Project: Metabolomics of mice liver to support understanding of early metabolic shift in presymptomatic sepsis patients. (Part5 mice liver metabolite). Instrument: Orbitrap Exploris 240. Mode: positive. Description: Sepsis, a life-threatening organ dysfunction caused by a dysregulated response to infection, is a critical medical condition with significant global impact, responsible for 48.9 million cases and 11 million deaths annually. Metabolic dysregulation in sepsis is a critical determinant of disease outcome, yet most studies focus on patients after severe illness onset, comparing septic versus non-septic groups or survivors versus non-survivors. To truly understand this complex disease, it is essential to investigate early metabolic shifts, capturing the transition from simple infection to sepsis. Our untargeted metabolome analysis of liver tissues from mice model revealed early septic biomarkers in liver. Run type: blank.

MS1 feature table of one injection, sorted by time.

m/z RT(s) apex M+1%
388.254 367 2.6e5 -
117.091 367 2.0e5 -
203.139 367 1.7e5 -
95.086 367 1.7e5 -
203.091 367 9.1e4 -
219.123 367 7.2e4 -
237.133 367 2.3e4 -
313.186 368 3.6e5 -
113.096 368 3.4e5 8
158.118 368 2.9e5 10
177.112 368 1.4e5 -
241.095 368 8.6e4 -
125.107 368 5.8e4 -
161.117 368 4.3e4 -
286.186 368 2.9e4 -
233.102 369 4.4e4 -
269.211 369 2.7e4 -
200.184 369 2.5e4 -
164.128 369 2.2e4 -
314.181 369 4.5e5 -
297.154 369 3.6e5 -
282.170 369 2.1e5 -
445.636 369 1.2e5 71
405.778 369 3.7e4 -
185.081 369 3.7e4 -
667.951 369 3.6e4 94
100.039 369 3.1e4 -
334.730 369 3.0e4 -
179.128 370 1.5e5 -
184.144 370 1.2e5 -
233.175 370 5.5e4 -
227.089 370 4.9e4 -
201.110 370 4.6e4 -
215.032 370 4.2e4 -
119.070 370 2.9e4 -
259.115 370 2.8e4 -
244.154 370 2.1e4 -
334.479 371 3.9e4 -
139.123 371 3.6e4 -
370.295 371 2.5e4 -
209.138 371 4.4e5 9
177.076 371 1.1e5 -
433.791 371 5.3e4 -
231.120 371 4.5e4 -
123.117 371 3.7e4 -
130.032 371 2.5e4 -
160.133 372 6.3e4 -
97.040 372 3.5e4 -
130.050 372 3.5e4 -
181.072 372 3.0e4 -
76.076 372 2.5e4 -
198.149 372 2.4e4 -
199.097 373 1.4e5 -
171.115 373 1.3e5 -
109.101 373 1.0e5 -
305.157 373 6.3e4 -
216.123 373 5.8e4 -
156.152 373 5.7e4 -
67.054 373 4.5e4 -
129.048 373 3.0e4 -
376.820 373 2.2e4 -
374.239 373 2.9e5 14
173.081 373 2.0e5 -
357.212 373 1.7e5 -
190.107 373 1.4e5 -
73.065 373 1.4e5 -
137.060 373 8.5e4 -
230.183 373 6.0e4 -
127.087 373 2.7e4 -
192.123 373 2.5e4 -
432.280 374 1.6e5 -
237.133 374 3.3e4 -
121.101 374 2.7e4 -
270.279 374 2.4e4 -
265.253 374 2.3e4 -
262.878 374 2.2e4 -
264.159 375 3.9e4 -
372.187 375 3.0e5 -
187.144 376 1.6e5 -
170.118 376 9.7e4 -
273.094 376 3.3e4 -
127.039 376 2.5e4 -
209.138 377 4.3e5 -
157.086 377 9.4e4 -
470.812 377 3.1e4 -
173.029 377 2.3e4 -
125.071 377 2.2e4 -
279.159 377 2.2e4 -
143.082 377 2.2e4 -
175.096 377 5.3e4 -
174.112 377 3.1e4 -
279.093 377 2.2e4 -
163.075 377 2.2e4 -
330.212 378 1.8e5 -
122.096 378 5.2e4 -
263.149 378 4.8e4 -
159.113 378 4.4e4 -
253.216 378 2.4e4 -
103.039 378 2.3e4 -
227.175 379 3.4e5 13
294.861 379 2.6e5 48
341.181 379 1.2e5 -
231.170 379 7.2e4 -
882.568 379 3.8e4 -
169.086 380 2.9e5 -
199.144 380 1.4e5 -
187.096 380 1.4e5 -
204.123 380 1.1e5 -
476.307 380 9.6e4 -
266.147 380 9.6e4 -
344.207 380 9.4e4 -
540.363 380 4.2e4 -
183.102 380 4.4e5 11
284.170 380 1.1e5 -
152.020 380 9.8e4 -
267.144 380 9.8e4 -
143.064 380 3.2e4 -
420.319 380 2.5e4 -
239.137 381 2.4e5 -
278.186 381 2.0e5 32
172.133 381 1.7e5 -
112.112 381 6.0e4 -
140.107 381 3.1e4 -
163.039 381 2.8e4 -
346.009 381 2.6e4 -
256.264 381 2.3e4 -
503.325 382 2.9e5 27
418.265 382 2.5e5 20
252.166 382 2.1e5 31
225.110 382 1.3e5 -
156.138 382 5.7e4 -
342.170 382 4.9e4 -
401.238 382 4.5e4 -
431.777 382 4.2e4 -
540.029 382 3.1e4 -
154.086 382 2.7e4 -
215.070 382 2.4e4 -
89.079 382 2.3e4 -
99.055 382 2.1e4 -
287.081 382 7.7e4 -
184.097 382 3.3e4 -
182.009 382 3.2e4 -
326.269 382 3.0e4 -
253.164 383 4.4e5 -
416.213 383 3.0e5 -
188.152 383 1.3e5 -
416.228 383 8.6e4 -
102.091 384 1.3e5 -
283.213 384 1.1e5 -
259.117 384 2.8e4 -
481.817 384 2.5e4 -
237.133 385 7.9e4 -
197.128 385 7.6e4 -
112.076 385 2.9e4 -
234.134 385 2.3e4 -
278.233 385 1.4e5 -
211.144 385 9.5e4 -
246.206 385 4.7e4 -
448.275 385 3.4e4 -
210.112 385 2.8e4 -
253.216 385 2.8e4 -
173.081 386 9.8e4 -
298.186 386 4.2e4 -
385.207 386 3.7e4 -
190.107 386 3.7e4 -
141.031 386 2.7e4 -
138.128 386 2.1e4 -
358.222 387 1.7e5 -
279.134 387 1.5e5 -
374.239 387 1.5e5 -
207.099 387 5.9e4 -
129.055 387 5.6e4 -
81.070 387 3.8e5 -
127.075 387 2.8e5 -
202.180 387 2.4e5 -
109.065 387 1.4e5 -
462.291 387 1.4e5 -
167.068 387 1.0e5 -
145.086 387 9.2e4 -
188.128 387 9.0e4 -
292.176 387 7.3e4 -
125.060 387 4.9e4 -
267.120 387 3.6e4 -
135.080 387 3.1e4 -
117.102 387 2.9e4 -
162.128 387 2.7e4 -
129.102 387 2.2e4 -
156.102 388 2.4e5 -
270.191 388 9.9e4 -
298.097 388 9.1e4 -
174.112 388 7.9e4 -
122.060 388 4.4e4 -
121.065 388 3.4e4 -
170.081 388 2.2e4 -
346.009 388 2.2e4 -
236.164 388 2.2e4 -
583.377 389 3.4e5 70
389.588 389 2.0e5 39
460.239 389 1.8e5 -
282.170 389 2.8e4 -
